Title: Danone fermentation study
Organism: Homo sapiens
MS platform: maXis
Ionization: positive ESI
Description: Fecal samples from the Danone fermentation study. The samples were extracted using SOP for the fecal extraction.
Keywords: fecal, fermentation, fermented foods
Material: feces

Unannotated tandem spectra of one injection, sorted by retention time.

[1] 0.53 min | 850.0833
#mz,Abundance
189.0918,2
236.9634,4
252.0749,3
254.9732,2
319.9259,3
335.9525,2
357.9583,3
359.9265,4
360.9186,2
365.1425,2
395.9368,2
411.9447,4
431.9427,5
432.7529,2
438.0840,2
439.9528,3
460.9888,2
478.5320,2
537.8392,3
543.9589,2
563.9604,3
650.9388,2
655.9888,3
675.9797,13
693.7579,3
712.5510,2
728.5575,2
759.0192,2
787.1818,2
807.6654,2
807.9022,4
808.0020,100
809.0060,14
809.1323,2
809.7097,2
810.0101,2

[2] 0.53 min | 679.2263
#mz,Abundance
283.0319,4
294.9398,4
299.0689,5
315.9671,5
337.0486,3
337.1070,100
337.2087,4
338.1106,10
348.2592,4
364.0489,5
365.1396,100
366.1383,33
366.9274,6
367.1331,4
367.1605,5
370.0143,5
372.2829,8
398.7686,6
402.6522,3
426.7391,3
440.8173,4
449.4985,5
458.7075,4
464.4904,5
480.0858,4
480.9920,4
489.0506,4
506.9321,4
509.9825,3
521.5060,6
523.3982,5
545.6730,6
568.5323,5
609.1213,6
618.5569,6
649.9725,4

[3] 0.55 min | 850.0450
#mz,Abundance
175.9915,4
182.0619,2
212.9126,3
227.9311,3
233.0764,3
245.9351,4
246.9233,3
248.9185,3
249.9025,3
254.9672,3
317.8959,3
328.9568,3
339.9399,2
348.1212,2
359.9444,6
379.0288,2
431.9437,9
440.7190,3
478.7142,2
480.0145,3
480.5472,3
501.0075,3
503.9636,2
543.9592,6
563.9631,9
654.8624,3
662.8111,3
675.9373,4
675.9899,7
694.0029,3
695.9770,3
807.8633,5
807.9127,6
808.0007,100
809.0067,20
850.0461,24

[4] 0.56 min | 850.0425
#mz,Abundance
173.9973,3
175.9951,5
195.9912,2
235.9742,3
236.9553,3
245.9398,5
248.8789,3
250.9087,4
255.9845,3
299.9245,4
317.9433,3
319.9309,5
337.9409,4
339.9410,4
348.9828,3
391.9371,3
431.9500,3
442.9742,2
451.9547,2
507.5427,3
532.0895,2
543.9668,3
563.9656,5
583.9788,5
615.9879,2
655.9730,3
675.9745,10
676.0179,4
713.7844,3
739.0602,3
807.8821,3
808.0031,100
808.0734,6
808.9973,27
810.0021,4
850.0509,19

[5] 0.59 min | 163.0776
#mz,Abundance
102.0545,4
105.0076,8
105.0331,52
127.0739,6
138.0623,8
139.9849,11
148.9855,7
151.0455,5
152.9654,6
163.0761,100

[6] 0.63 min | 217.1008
#mz,Abundance
95.0821,13
97.9763,19
98.9757,10
105.0150,13
105.0326,100
110.0582,12
112.9969,16
113.9366,9
120.9766,10
133.0145,16
137.0566,18
141.0915,14
142.0518,13
143.9935,11
152.0565,11
157.0836,16
160.9953,9
163.0410,11
165.0687,10
166.9795,12
171.0368,13
177.0047,10
178.9998,49
187.0970,9
191.0563,12
195.0467,58
196.0549,16
196.9962,13
197.0855,10
207.0559,13
215.0246,12

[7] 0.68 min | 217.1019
#mz,Abundance
82.0661,4
102.9510,4
132.9833,5
137.0593,3
154.0755,5
166.0535,6
172.9745,5
174.9759,8
176.0110,4
179.0035,6
181.0841,4
195.0490,4
197.0170,4
209.0638,5
215.0295,11
217.1047,100

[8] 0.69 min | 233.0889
#mz,Abundance
79.0191,35
81.0275,40
86.1048,31
87.1013,27
98.0567,39
105.0328,100
132.0997,48
139.1116,42
144.9211,44
148.9906,81
178.0618,42
186.0772,29
197.0159,35
215.0231,76
217.0776,35
218.0665,35
220.0451,45
223.0244,60

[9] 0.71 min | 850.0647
#mz,Abundance
135.1146,3
173.0752,3
173.9975,3
215.9678,3
216.9514,3
245.9447,3
248.9196,3
299.9321,5
319.9308,3
320.9213,3
359.9475,4
360.9095,3
366.1352,3
405.8871,4
436.9330,3
451.9553,5
497.1518,3
543.9656,5
550.2038,3
557.5621,3
564.9768,4
569.3844,4
579.6743,3
595.8989,3
649.0890,4
655.9606,3
656.9753,3
675.9729,9
676.9783,7
696.8202,3
717.0395,3
807.8926,9
808.0019,100
809.0015,14
810.0047,3
850.0522,19

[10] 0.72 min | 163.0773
#mz,Abundance
93.0681,9
104.9976,10
105.0329,56
126.9618,9
127.0770,7
139.0145,8
139.9790,9
151.0563,10
155.9858,7
163.0759,100

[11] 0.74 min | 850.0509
#mz,Abundance
164.9620,3
185.9500,2
233.0799,3
245.9352,3
248.9136,3
297.9672,2
298.9958,3
299.9269,3
319.9287,4
328.9911,2
337.9389,2
344.0883,3
371.0816,3
390.1049,3
429.9324,2
431.9538,2
515.9902,3
563.9564,5
583.9556,2
600.1857,2
621.0176,2
632.3849,3
634.4146,3
655.9641,6
675.9833,9
677.0022,4
694.0152,5
695.9925,2
729.8501,2
743.9768,2
807.9255,3
807.9999,100
808.8530,3
809.0135,15
810.0140,7
850.0450,29

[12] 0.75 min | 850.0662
#mz,Abundance
109.0365,4
225.0779,3
243.9433,2
245.9353,6
248.9115,3
291.9817,3
294.9883,3
299.9312,6
319.9330,4
336.0772,5
359.9492,4
407.9157,3
411.9401,3
431.9508,5
451.9573,5
467.3248,2
494.9367,3
501.0320,3
504.9270,2
507.9296,4
552.5620,2
562.9196,4
563.9749,5
570.8976,3
583.9948,4
655.9677,3
675.9832,12
677.0032,4
681.1714,3
695.9906,3
792.8250,2
807.8201,3
808.0031,100
808.7494,3
809.0135,13
810.0352,3

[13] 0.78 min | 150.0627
#mz,Abundance
77.0339,9
89.0595,9
95.0726,14
99.0013,10
105.0339,96
106.0369,18
126.0433,14
132.0035,20
137.0189,10
140.0374,7
150.0651,100

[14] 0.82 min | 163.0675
#mz,Abundance
96.0528,3
105.0330,100
106.9046,4
117.0517,7
118.9409,5
133.0590,6
139.9822,11
140.0652,7
145.0490,5
157.9910,4
159.0590,6

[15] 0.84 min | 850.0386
#mz,Abundance
181.0075,3
232.9359,3
245.9048,2
245.9305,4
246.9156,3
248.9160,5
299.9273,5
317.9357,2
337.1058,2
339.9385,5
340.9385,3
369.9619,4
377.0267,2
431.9503,3
440.8048,3
451.9576,5
471.8625,2
471.9523,3
477.4558,2
541.9634,3
543.8878,3
543.9606,3
563.9626,4
564.9796,2
572.5851,2
601.3832,2
655.9937,7
660.0499,2
675.9833,12
777.3757,3
807.4785,3
808.0002,100
808.9329,3
809.0031,18
810.0080,4
850.0453,23

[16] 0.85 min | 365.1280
#mz,Abundance
85.0273,40
89.0005,44
99.1157,36
107.0677,60
136.0642,29
149.0166,100
157.0623,53
167.0672,64
178.9980,42
184.0755,49
197.0585,35
204.0622,36
217.0381,33
234.8922,36
243.1003,47
244.1228,67
245.0515,49
257.1184,35
289.0717,56
295.8829,42
305.0733,60
317.0978,31
328.0228,38
339.0928,51
341.0927,45
360.0565,33

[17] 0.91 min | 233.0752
#mz,Abundance
81.0698,60
105.0301,86
131.0459,57
147.0632,89
153.0668,63
170.9169,51
174.9853,69
179.1053,77
188.0930,71
192.9872,100
205.0153,100
207.0285,54
214.0473,51
214.9716,83
215.0190,51
218.1130,66
229.9993,74

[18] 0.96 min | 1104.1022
#mz,Abundance
183.1002,100
183.1373,9
184.1049,26
185.1011,6
322.8481,8
413.9149,7
428.9579,8
494.8452,10
501.7629,6
522.4417,7
625.0955,8
628.4660,8
633.1050,6
634.8195,8
640.9858,7
666.8073,7
678.8483,9
746.4577,11
756.7869,8
773.6091,7
802.5240,7
824.5683,9
824.6316,7
832.0445,8
836.6757,9
847.8265,6
906.4501,7
917.1204,8
917.7825,6
928.8928,7
943.9893,11
992.9691,6
1006.2117,6
1019.3455,8
1024.8776,6
1100.6078,6

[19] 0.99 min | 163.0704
#mz,Abundance
84.9573,5
105.0292,19
139.0518,10
139.9786,8
158.9710,6
163.0728,100

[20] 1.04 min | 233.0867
#mz,Abundance
105.0431,74
129.9878,80
153.0953,54
160.9927,74
173.0878,100
176.1025,60
181.0907,89
187.0187,66
188.0917,49
197.0157,63
205.0781,97
214.0961,69
214.9140,49
227.0618,60
230.9828,63

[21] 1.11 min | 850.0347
#mz,Abundance
92.0326,3
95.0486,3
157.0837,4
175.9868,2
183.0935,5
228.9129,3
248.9186,3
263.9445,3
299.9332,5
304.9276,3
317.9414,3
359.9418,5
371.4496,3
451.9657,3
538.0460,3
542.0082,3
543.9347,5
563.9752,4
583.9775,4
586.8828,3
610.9440,3
631.7565,4
655.9791,4
666.3518,3
675.9862,11
676.9808,5
679.4184,3
727.4910,3
729.0554,3
743.3107,3
807.8440,4
807.9998,100
808.5156,3
808.9972,25
809.3591,3
818.4103,3

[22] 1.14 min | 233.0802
#mz,Abundance
105.0299,9
109.0647,10
135.0486,6
137.0525,8
137.9865,6
160.9962,6
163.0439,9
173.9947,11
190.1258,6
197.0141,4
207.0523,6
209.0350,8
209.0719,16
215.0289,6
229.9259,5
233.0777,100

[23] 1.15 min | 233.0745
#mz,Abundance
77.0363,16
84.9616,34
105.0339,100
106.0346,21
115.0744,21
119.0006,17
127.9760,16
134.0253,24
151.0738,21
153.0243,32
163.0727,13
168.9361,16
178.9987,21
185.1219,21
187.0580,18
187.9907,16
197.0117,23
207.0554,30
209.0655,60
211.0677,25
214.1061,17
214.9862,19
215.0105,21
217.0648,19
219.9484,31
225.0379,19
230.7331,13

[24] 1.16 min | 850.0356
#mz,Abundance
173.9906,2
181.9875,3
218.9786,2
234.0834,2
245.9346,5
261.1366,3
267.0160,2
269.9320,3
288.0040,4
291.9359,2
309.9753,3
319.9365,2
325.2028,3
337.1042,3
368.6894,3
402.8655,2
441.9914,5
451.9581,2
453.9474,2
471.9531,2
563.9744,6
581.3923,2
606.4025,2
635.9673,2
665.0569,2
675.9955,7
694.0092,3
695.9737,3
743.9445,2
745.1235,3
746.0097,2
807.2084,2
808.0029,100
809.0022,26
809.1179,3
810.0122,2

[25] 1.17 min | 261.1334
#mz,Abundance
113.0608,66
116.0722,69
117.0882,75
131.9742,53
135.0604,100
142.1252,62
143.1101,75
148.9696,66
154.9417,59
178.9490,72
179.0379,66
185.0553,59
198.1181,91
216.9624,66
220.0431,66
220.9981,84
230.9573,78
233.0494,62
233.9175,81
237.0568,84
238.9437,50
241.1076,97

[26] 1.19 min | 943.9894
#mz,Abundance
181.0783,8
219.1235,17
233.0749,6
259.0482,6
368.4425,6
387.3351,9
419.9590,7
430.7924,8
451.4894,8
467.0708,10
492.1563,7
509.9160,8
577.7855,7
580.0172,7
582.3226,7
591.3353,8
641.0208,7
655.3412,6
692.8983,6
708.9839,11
719.5289,7
723.9619,7
725.0303,9
741.6007,8
749.8899,6
764.6355,9
777.5206,6
779.9133,7
784.2648,6
796.4888,7
799.2513,7
821.9817,7
857.6389,9
860.9119,8
866.5233,7
943.9917,100

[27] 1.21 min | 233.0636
#mz,Abundance
84.9578,55
105.0327,74
153.0755,66
155.0498,74
167.1115,87
176.9194,53
178.9989,63
191.0273,63
191.0595,55
206.9622,76
208.0101,61
209.0646,71
215.0161,100

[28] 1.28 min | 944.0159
#mz,Abundance
183.1000,53
205.0815,65
388.7827,63
389.0458,78
434.0602,57
442.4826,100
464.1149,100
464.4548,57
469.5271,63
472.8005,78
492.6844,55
506.9259,55
537.5186,53
541.1708,90
563.7415,75
584.9871,63
621.8884,63
647.6984,65
653.8251,57
663.0054,65
663.2803,55
701.0392,53
705.7920,60
707.8996,53
710.1436,65
744.2444,73
759.3886,53
762.9596,60
769.7604,70
789.4799,55
814.4254,60
873.0319,65
901.9708,60
920.8360,53
922.0534,95
941.5016,60

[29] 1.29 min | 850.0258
#mz,Abundance
116.0294,3
124.0420,2
173.9944,4
181.0839,2
227.9321,3
245.9345,8
281.0009,3
299.9320,5
339.9416,3
359.9475,3
365.1237,4
377.0820,3
381.0876,3
384.9321,3
388.0905,3
411.9353,2
431.9595,3
449.0238,3
508.8956,3
510.9183,3
513.9431,3
523.9651,4
543.8484,2
563.9640,3
573.9902,3
639.4810,2
675.9836,10
695.9897,7
748.9216,3
800.1637,3
807.8070,4
807.8510,5
807.8970,6
808.0018,100
809.0021,13
810.0103,4

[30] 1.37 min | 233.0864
#mz,Abundance
121.0969,51
127.0391,39
188.9271,45
194.8906,53
197.0112,100
199.8895,35
207.0336,57
209.0678,65
215.0280,33
217.1068,33
220.1084,84
228.9610,80

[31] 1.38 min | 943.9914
#mz,Abundance
186.0452,13
214.9732,10
233.0888,12
246.1265,7
321.9242,7
384.9482,9
399.1072,9
405.6611,11
416.8860,9
458.9289,7
475.8181,7
479.9738,8
510.4378,6
566.8113,6
567.4115,9
590.2894,9
606.6149,7
616.3990,7
622.8538,7
633.9849,6
641.9136,7
644.6536,13
658.9845,8
684.4481,7
698.6765,7
740.0457,10
741.0529,7
761.0853,10
786.0785,8
790.0126,10
806.2640,9
885.9602,7
902.3544,12
902.9978,7
940.9728,8
943.9879,100

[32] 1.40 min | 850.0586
#mz,Abundance
161.0358,3
165.9420,4
175.9848,5
197.1280,4
212.9101,3
245.9374,7
255.9826,3
256.7899,3
265.0194,3
319.9359,5
408.9894,3
409.7775,4
410.7949,3
411.9281,3
425.1975,4
439.9893,4
451.9527,7
462.9183,3
475.2621,3
486.9442,3
523.9531,4
543.5889,3
543.9576,4
584.9382,4
600.9479,4
655.9969,4
668.6664,3
675.9364,3
675.9863,12
693.9770,5
695.9940,4
704.5211,3
808.0028,100
809.0180,12
810.0119,9
850.0488,24

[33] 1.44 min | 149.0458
#mz,Abundance
97.0033,6
102.9673,7
105.0330,100
105.9918,9
106.0619,7
121.0755,5
122.0199,12
126.0363,10
130.0858,11
138.0810,10
142.0947,8
143.8509,5

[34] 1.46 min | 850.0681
#mz,Abundance
169.9990,2
175.9894,4
206.0128,2
233.9099,2
237.9715,2
238.9117,2
245.9361,5
246.8867,2
247.9353,3
262.9399,2
319.9286,4
359.9524,2
390.0430,2
392.9620,2
411.9214,2
431.8968,2
448.3310,2
451.9548,4
493.6005,2
523.9772,2
543.9626,10
553.9688,2
563.9607,5
593.4902,3
614.4016,2
637.9629,2
643.5035,3
655.9741,2
657.0912,2
675.9780,7
695.9657,2
701.5286,3
807.8878,3
808.0013,100
809.0140,17
809.9961,2

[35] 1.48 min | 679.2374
#mz,Abundance
137.0222,6
183.0341,3
202.9351,5
211.0930,4
243.0980,5
254.0309,7
297.9261,3
309.1251,3
315.9938,3
318.0117,5
321.1562,3
337.1060,54
337.6990,4
338.1102,6
339.3991,4
348.8584,4
365.0334,4
365.1348,100
365.1999,3
366.1331,16
369.1481,6
437.9247,3
445.9266,3
504.9995,4
528.9302,5
535.0939,4
541.0163,3
556.9954,4
578.4724,5
583.0692,4
591.1070,4
601.1415,4
609.0824,4
637.5527,3
639.9930,3
642.7203,3

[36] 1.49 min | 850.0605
#mz,Abundance
149.0558,2
166.0288,2
185.9510,2
191.9566,2
225.9304,2
226.9151,2
244.9286,5
246.9172,3
319.9300,4
350.9749,2
359.9505,3
398.7812,2
411.9373,3
431.9590,3
433.9347,3
451.9496,6
471.1495,2
522.9926,2
543.9722,2
551.9990,3
561.8401,2
563.9742,3
564.5483,3
650.9567,2
675.9850,9
676.9802,2
681.5052,2
695.8586,3
695.9863,3
714.8262,3
807.8549,3
808.0026,100
808.1982,2
808.9209,3
809.0028,21
850.0507,15

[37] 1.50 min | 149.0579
#mz,Abundance
90.8977,2
105.0337,19
106.0339,1
140.0098,2
149.0592,100

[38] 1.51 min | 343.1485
#mz,Abundance
79.0567,3
95.0521,4
105.0325,14
106.0385,5
145.1056,2
163.0745,100
164.0799,11
165.0642,4
177.9918,3
180.0829,4
192.0435,2
200.1411,4
212.1415,2
238.9256,2
250.1034,3
251.0069,3
265.0185,3
267.2910,4
269.9685,3
290.9050,2
292.2112,2
313.1855,3
313.2132,5
325.3097,3
331.2155,3
332.2115,2

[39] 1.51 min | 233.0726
#mz,Abundance
113.0955,54
127.0433,40
139.0351,54
153.0528,42
163.0759,60
167.0394,42
178.9947,48
180.9260,62
182.9697,44
183.0343,46
188.0335,48
191.1508,56
192.0121,46
194.9401,71
197.0148,100
200.0587,67
215.0191,90

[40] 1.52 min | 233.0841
#mz,Abundance
89.0572,31
95.0491,37
99.0775,45
105.0318,100
151.0509,48
154.9908,25
163.0089,31
178.9988,38
183.9290,25
188.9322,24
197.0016,23
202.0084,27
209.0807,61
215.0251,30
